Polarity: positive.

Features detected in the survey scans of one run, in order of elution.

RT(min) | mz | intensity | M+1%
0.08 | 258.883 | 1.1e1 | -
0.08 | 131.963 | 8.1e0 | -
0.09 | 130.006 | 1.1e1 | -
0.10 | 143.956 | 2.1e1 | -
0.13 | 114.964 | 1.1e1 | -
0.14 | 156.963 | 7.1e0 | -
0.15 | 102.018 | 1.1e1 | -
0.16 | 117.938 | 2.2e1 | -
0.16 | 182.977 | 1.3e1 | -
0.18 | 102.007 | 9.2e0 | -
0.19 | 258.882 | 1.3e1 | -
0.19 | 117.934 | 2.5e1 | -
0.19 | 195.904 | 6.1e0 | -
0.20 | 159.967 | 7.1e0 | -
0.21 | 102.089 | 8.1e0 | -
0.23 | 130.964 | 4.7e1 | -
0.23 | 135.945 | 1.4e1 | -
0.26 | 114.964 | 9.0e0 | -
0.26 | 107.952 | 8.1e0 | -
0.27 | 258.882 | 1.2e1 | -
0.28 | 186.955 | 2.8e1 | -
0.30 | 158.003 | 2.2e1 | -
0.30 | 142.963 | 1.6e1 | -
0.30 | 111.970 | 8.1e0 | -
0.31 | 128.951 | 3.5e1 | -
0.31 | 139.022 | 1.1e1 | -
0.31 | 102.093 | 8.1e0 | -
0.31 | 262.840 | 7.1e0 | -
0.32 | 118.940 | 1.3e1 | -
0.32 | 112.957 | 1.0e1 | -
0.34 | 143.959 | 2.8e1 | -
0.36 | 107.946 | 7.1e0 | -
0.37 | 117.932 | 2.2e1 | -
0.37 | 142.959 | 1.1e1 | -
0.38 | 186.949 | 2.4e1 | -
0.38 | 135.947 | 1.5e1 | -
0.43 | 130.008 | 6.1e0 | -
0.44 | 130.967 | 4.2e1 | 7
0.46 | 114.972 | 1.0e1 | -
0.47 | 116.972 | 8.1e0 | -
0.49 | 117.932 | 2.1e1 | -
0.52 | 118.944 | 1.7e1 | -
0.53 | 107.947 | 7.7e0 | -
0.54 | 128.947 | 3.0e1 | -
0.54 | 281.052 | 6.1e0 | -
0.57 | 100.931 | 8.1e0 | -
0.58 | 128.953 | 4.1e1 | -
0.59 | 130.964 | 3.9e1 | -
0.59 | 102.010 | 1.1e1 | -
0.60 | 145.928 | 2.0e1 | -
0.61 | 142.960 | 1.1e1 | -
0.61 | 107.951 | 1.0e1 | -
0.63 | 128.948 | 3.0e1 | -
0.63 | 186.952 | 2.6e1 | -
0.63 | 158.000 | 1.5e1 | -
0.63 | 114.967 | 1.0e1 | -
0.63 | 241.888 | 8.1e0 | -
0.64 | 113.962 | 4.6e1 | -
0.64 | 143.956 | 2.7e1 | -
0.65 | 143.962 | 2.1e1 | -
0.65 | 139.968 | 1.3e1 | -
0.68 | 146.165 | 3.4e1 | -
0.69 | 153.029 | 2.3e1 | -
0.70 | 411.917 | 4.7e1 | -
0.70 | 327.896 | 3.7e1 | -
0.70 | 702.772 | 3.2e1 | -
0.70 | 110.263 | 2.0e1 | -
0.70 | 226.900 | 1.9e1 | -
0.70 | 356.921 | 1.0e1 | -
0.71 | 269.948 | 5.7e1 | -
0.71 | 412.911 | 5.2e1 | -
0.71 | 215.910 | 4.2e1 | -
0.71 | 557.844 | 3.6e1 | -
0.71 | 123.040 | 3.1e1 | -
0.71 | 170.064 | 2.6e1 | -
0.71 | 152.035 | 2.5e1 | -
0.72 | 100.024 | 4.4e1 | -
0.72 | 256.941 | 4.2e1 | -
0.72 | 300.895 | 3.7e1 | -
0.72 | 132.998 | 3.2e1 | -
0.72 | 244.866 | 3.0e1 | -
0.72 | 611.872 | 2.6e1 | -
0.72 | 330.847 | 2.4e1 | -
0.72 | 116.985 | 1.9e1 | -
0.72 | 455.814 | 8.1e0 | -
0.73 | 115.987 | 2.6e1 | -
0.78 | 1034.478 | 5.7e1 | -
0.79 | 1135.417 | 5.8e1 | -
0.79 | 1083.463 | 5.6e1 | -
0.79 | 999.510 | 4.9e1 | -
0.79 | 1424.276 | 4.1e1 | -
0.79 | 1093.436 | 5.5e1 | -
0.79 | 1630.197 | 4.4e1 | -
0.79 | 1518.242 | 4.0e1 | -
0.79 | 1369.354 | 3.8e1 | -
0.85 | 120.064 | 5.6e1 | -
0.85 | 131.051 | 5.2e1 | -
0.86 | 177.059 | 4.8e1 | -
0.87 | 118.084 | 5.7e1 | -
0.87 | 130.967 | 1.9e1 | -
0.92 | 129.053 | 5.7e1 | -
0.93 | 1750.021 | 5.8e1 | -
0.93 | 111.041 | 5.2e1 | -
0.93 | 867.767 | 4.1e1 | -
0.94 | 432.160 | 5.9e1 | -
0.94 | 366.109 | 5.5e1 | -
0.94 | 869.235 | 3.4e1 | -
0.94 | 1190.399 | 3.2e1 | -
0.94 | 204.085 | 2.9e1 | -
0.94 | 187.105 | 1.9e1 | -
0.94 | 120.065 | 1.8e1 | -
0.95 | 1032.270 | 5.8e1 | -
0.95 | 336.066 | 5.5e1 | -
0.95 | 115.037 | 5.0e1 | -
0.95 | 514.117 | 5.0e1 | -
0.95 | 462.176 | 3.1e1 | -
0.95 | 157.015 | 2.6e1 | -
0.95 | 112.049 | 2.5e1 | -
0.96 | 558.070 | 5.6e1 | -
0.96 | 1408.394 | 5.4e1 | -
0.96 | 713.181 | 5.3e1 | -
0.96 | 561.203 | 1.8e1 | -
0.96 | 448.158 | 5.0e1 | -
0.96 | 740.152 | 4.3e1 | -
0.97 | 475.170 | 2.3e1 | -
0.97 | 143.031 | 1.6e1 | -
0.98 | 859.103 | 5.8e1 | -
0.98 | 138.053 | 2.8e1 | -
0.98 | 133.055 | 2.6e1 | -
0.98 | 1216.197 | 1.3e1 | -
0.99 | 553.055 | 2.3e1 | -
0.99 | 1139.232 | 2.0e1 | -
0.99 | 741.135 | 1.7e1 | -
1.00 | 837.103 | 5.7e1 | -
1.00 | 433.009 | 2.4e1 | -
1.01 | 247.041 | 3.5e1 | -
1.01 | 106.049 | 1.1e1 | -
1.01 | 219.098 | 2.5e1 | -
1.01 | 210.938 | 1.7e1 | -
1.02 | 275.986 | 5.5e1 | -
1.02 | 776.083 | 2.9e1 | -
1.02 | 494.000 | 2.3e1 | -
1.04 | 285.909 | 9.1e0 | -
1.05 | 109.028 | 8.7e0 | -
1.06 | 495.003 | 4.1e1 | -
1.06 | 325.042 | 1.5e1 | -
1.06 | 104.068 | 1.0e1 | -
1.06 | 175.114 | 9.1e0 | -
1.06 | 105.108 | 9.1e0 | -
1.07 | 277.964 | 5.3e1 | -
1.07 | 497.010 | 1.2e1 | -
1.07 | 500.087 | 7.1e0 | -
1.08 | 325.128 | 7.1e0 | -
1.09 | 141.958 | 2.1e1 | -
1.10 | 113.963 | 2.0e1 | -
1.10 | 367.998 | 1.3e1 | -
1.10 | 476.159 | 1.0e1 | -
1.10 | 315.912 | 9.7e0 | -
1.10 | 260.971 | 6.1e0 | -
1.11 | 361.979 | 2.2e1 | -
1.11 | 305.137 | 9.1e0 | -
1.12 | 159.950 | 1.1e1 | -
1.12 | 321.962 | 3.5e1 | -
1.12 | 393.974 | 2.1e1 | -
1.12 | 517.004 | 1.5e1 | -
1.12 | 138.054 | 1.5e1 | -
1.12 | 106.048 | 6.5e0 | -
1.13 | 205.949 | 3.1e1 | -
1.13 | 365.102 | 2.7e1 | -
1.13 | 334.961 | 1.5e1 | -
1.14 | 362.995 | 3.6e1 | -
1.14 | 139.032 | 1.7e1 | -
1.14 | 285.911 | 9.7e0 | -
1.15 | 247.038 | 2.5e1 | -
1.15 | 146.087 | 6.1e0 | -
1.17 | 105.111 | 8.1e0 | -
1.18 | 383.074 | 3.1e1 | -
1.18 | 117.931 | 1.0e1 | -
1.18 | 114.971 | 1.1e1 | -
1.19 | 143.033 | 1.0e1 | -
1.20 | 265.018 | 9.1e0 | -
1.20 | 143.958 | 8.8e0 | -
1.20 | 145.040 | 7.1e0 | -
1.22 | 111.037 | 9.1e0 | -
1.23 | 275.991 | 2.7e1 | -
1.23 | 138.056 | 8.1e0 | -
1.23 | 158.000 | 7.1e0 | -
1.23 | 149.054 | 6.1e0 | -
1.24 | 141.955 | 3.7e1 | -
1.24 | 275.984 | 3.3e1 | -
1.24 | 158.962 | 2.8e1 | -
1.24 | 134.042 | 1.3e1 | -
1.24 | 397.029 | 1.2e1 | -
1.25 | 277.101 | 5.2e1 | -
1.26 | 494.997 | 1.8e1 | -
1.26 | 189.039 | 1.5e1 | -
1.27 | 157.010 | 1.7e1 | -
1.27 | 129.014 | 1.1e1 | -
1.29 | 101.022 | 1.8e1 | -
1.29 | 543.056 | 2.3e1 | -
